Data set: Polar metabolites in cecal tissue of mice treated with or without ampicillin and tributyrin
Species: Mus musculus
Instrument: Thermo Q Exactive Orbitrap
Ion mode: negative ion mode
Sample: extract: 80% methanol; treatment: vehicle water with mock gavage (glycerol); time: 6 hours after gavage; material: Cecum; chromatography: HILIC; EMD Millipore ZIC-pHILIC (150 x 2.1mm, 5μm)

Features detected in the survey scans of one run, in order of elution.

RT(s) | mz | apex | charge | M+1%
382 | 119.976 | 5.4e4 | - | -
382 | 469.227 | 3.3e5 | - | -
382 | 801.552 | 1.6e5 | - | -
382 | 693.459 | 7.0e4 | - | -
382 | 611.926 | 5.4e4 | - | -
382 | 645.412 | 5.4e4 | - | -
382 | 829.546 | 5.3e4 | - | -
382 | 487.237 | 4.9e4 | - | -
384 | 190.054 | 3.8e5 | - | -
384 | 294.993 | 1.1e5 | - | -
384 | 456.294 | 5.0e5 | - | -
384 | 554.327 | 4.5e5 | 1 | 36
384 | 837.550 | 4.3e5 | - | -
384 | 443.257 | 1.9e5 | 1 | 31
384 | 567.264 | 1.8e5 | - | -
384 | 619.371 | 1.7e5 | - | -
384 | 507.206 | 1.0e5 | - | -
384 | 621.268 | 8.2e4 | - | -
384 | 451.287 | 5.2e4 | - | -
384 | 575.287 | 5.2e4 | - | -
385 | 287.612 | 1.3e5 | - | -
385 | 293.176 | 7.0e4 | - | -
385 | 143.071 | 6.3e4 | - | -
386 | 552.311 | 4.3e5 | - | -
386 | 572.338 | 3.4e5 | 1 | 36
386 | 570.323 | 2.9e5 | 1 | 31
386 | 831.563 | 1.9e5 | 1 | 54
386 | 464.301 | 1.1e5 | - | -
386 | 854.527 | 1.1e5 | - | -
386 | 700.340 | 1.1e5 | 1 | 59
386 | 873.610 | 8.0e4 | - | -
386 | 441.195 | 7.8e4 | - | -
386 | 611.423 | 7.0e4 | - | -
386 | 478.317 | 6.2e4 | - | -
386 | 476.271 | 5.8e4 | - | -
386 | 453.592 | 5.8e4 | - | -
386 | 467.328 | 5.4e4 | - | -
387 | 235.117 | 1.7e5 | - | -
387 | 207.051 | 6.7e4 | - | -
387 | 143.046 | 6.4e4 | - | -
